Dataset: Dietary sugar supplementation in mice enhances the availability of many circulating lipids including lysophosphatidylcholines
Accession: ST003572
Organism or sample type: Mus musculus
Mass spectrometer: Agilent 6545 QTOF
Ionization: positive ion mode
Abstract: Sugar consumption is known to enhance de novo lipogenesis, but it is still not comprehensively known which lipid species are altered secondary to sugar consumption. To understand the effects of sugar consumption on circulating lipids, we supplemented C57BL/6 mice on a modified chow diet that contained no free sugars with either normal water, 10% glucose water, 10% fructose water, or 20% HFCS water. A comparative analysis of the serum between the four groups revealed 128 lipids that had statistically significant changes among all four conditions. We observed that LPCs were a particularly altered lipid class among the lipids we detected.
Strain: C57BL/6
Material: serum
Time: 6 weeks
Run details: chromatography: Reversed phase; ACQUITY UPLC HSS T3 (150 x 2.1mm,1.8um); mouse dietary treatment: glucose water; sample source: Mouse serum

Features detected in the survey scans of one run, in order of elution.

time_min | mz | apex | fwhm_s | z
12.90 | 456.8 | 3.3e2 | 15 | -
12.91 | 716.4 | 3.6e2 | 6 | -
12.91 | 412.9 | 2.4e2 | 7 | -
12.92 | 848.5 | 4.1e2 | 139 | -
12.92 | 419.3 | 3.2e2 | 6 | -
12.92 | 792.8 | 3.9e2 | 17 | -
12.92 | 704.5 | 3.2e2 | 8 | -
12.95 | 451.4 | 3.8e2 | 5 | -
12.95 | 434.8 | 2.9e2 | 6 | -
12.96 | 411.4 | 5.5e2 | 6 | -
12.97 | 892.5 | 3.0e2 | 9 | -
12.98 | 290.3 | 5.0e2 | 7 | -
12.98 | 858.7 | 2.8e2 | 7 | -
13.03 | 836.8 | 3.1e2 | 9 | -
13.05 | 484.4 | 3.6e2 | 7 | -
13.05 | 508.5 | 2.8e2 | 5 | -
13.06 | 804.5 | 4.4e2 | 272 | -
13.06 | 286.9 | 4.1e2 | 15 | -
13.07 | 236.9 | 4.0e2 | 4 | -
13.08 | 729.2 | 4.0e2 | 3 | -
13.09 | 702.2 | 8.6e2 | 5 | 1
13.09 | 704.2 | 4.8e2 | 4 | -
13.09 | 892.5 | 2.7e2 | 5 | -
13.15 | 456.8 | 3.3e2 | 4 | -
13.16 | 880.7 | 2.9e2 | 3 | -
13.17 | 716.4 | 4.0e2 | 3 | -
13.18 | 361.3 | 1.2e3 | 7 | -
13.18 | 376.3 | 8.9e2 | 9 | -
13.18 | 484.4 | 4.5e2 | 15 | -
13.18 | 456.5 | 3.6e2 | 18 | -
13.19 | 268.3 | 6.0e2 | 7 | -
13.19 | 240.2 | 5.7e2 | 6 | -
13.19 | 678.7 | 4.6e2 | 5 | -
13.19 | 572.4 | 4.2e2 | 25 | -
13.20 | 619.6 | 1.6e3 | 8 | -
13.20 | 303.3 | 4.8e2 | 7 | -
13.20 | 892.5 | 2.8e2 | 3 | -
13.21 | 198.2 | 7.0e2 | 5 | -
13.21 | 170.2 | 6.4e2 | 6 | -
13.21 | 184.2 | 6.1e2 | 7 | -
13.21 | 226.2 | 6.0e2 | 8 | -
13.21 | 156.1 | 5.9e2 | 7 | -
13.21 | 296.3 | 4.4e2 | 5 | -
13.22 | 224.9 | 4.8e2 | 23 | -
13.23 | 322.3 | 6.4e2 | 7 | -
13.23 | 212.2 | 5.7e2 | 6 | -
13.23 | 382.4 | 3.9e2 | 5 | -
13.23 | 716.4 | 2.6e2 | 2 | -
13.24 | 254.2 | 7.5e2 | 6 | -
13.24 | 858.7 | 3.0e2 | 8 | -
13.25 | 620.6 | 6.5e2 | 8 | 1
13.25 | 660.8 | 5.1e2 | 21 | -
13.25 | 503.9 | 3.6e2 | 3 | -
13.26 | 836.8 | 2.7e2 | 11 | -
13.27 | 814.8 | 3.2e2 | 5 | -
13.29 | 625.4 | 1.3e3 | 6 | 1
13.29 | 462.8 | 1.0e3 | 255 | -
13.29 | 647.4 | 5.0e2 | 5 | -
13.31 | 669.4 | 8.5e2 | 6 | 1
13.31 | 683.5 | 5.5e2 | 5 | -
13.31 | 726.5 | 1.0e3 | 5 | 1
13.31 | 663.4 | 4.0e2 | 5 | -
13.31 | 456.8 | 3.4e2 | 15 | -
13.34 | 420.3 | 3.5e2 | 9 | -
13.35 | 704.5 | 3.8e2 | 16 | -
13.37 | 752.6 | 3.9e2 | 27 | -
13.38 | 814.8 | 2.8e2 | 9 | -
13.40 | 660.7 | 4.9e2 | 19 | -
13.41 | 682.8 | 5.2e2 | 169 | -
13.42 | 434.8 | 3.1e2 | 9 | -
13.46 | 506.4 | 1.7e3 | 23 | 1
13.47 | 520.4 | 5.2e2 | 23 | -
13.51 | 236.9 | 3.5e2 | 3 | -
13.55 | 457.3 | 3.7e2 | 10 | -
13.55 | 286.9 | 4.0e2 | 3 | -
13.57 | 441.3 | 1.6e3 | 25 | 1
13.58 | 419.3 | 1.2e3 | 29 | 1
13.58 | 484.4 | 2.9e2 | 5 | -
13.60 | 214.9 | 3.5e2 | 3 | -
13.60 | 434.8 | 2.9e2 | 5 | -
13.61 | 660.7 | 5.0e2 | 17 | -
13.61 | 528.4 | 3.0e2 | 6 | -
13.64 | 752.6 | 3.9e2 | 2 | -
13.66 | 751.6 | 7.6e2 | 5 | -
13.66 | 236.9 | 3.5e2 | 9 | -
13.71 | 1372.8 | 7.3e2 | 7 | 1
13.71 | 719.9 | 4.2e2 | 3 | -
13.72 | 484.4 | 3.5e2 | 4 | -
13.73 | 1394.8 | 1.1e3 | 5 | 1
13.73 | 616.5 | 4.4e2 | 122 | -
13.74 | 510.5 | 3.6e2 | 3 | -
13.75 | 423.3 | 4.3e2 | 3 | -
13.75 | 579.5 | 1.3e3 | 5 | 1
13.78 | 326.3 | 2.7e2 | 3 | -
13.80 | 760.5 | 4.4e2 | 98 | -
13.80 | 484.4 | 3.8e2 | 5 | -
13.80 | 434.8 | 3.3e2 | 10 | -
13.81 | 517.4 | 3.4e2 | 7 | -
13.82 | 660.8 | 5.5e2 | 40 | -
13.82 | 456.8 | 3.8e2 | 21 | -
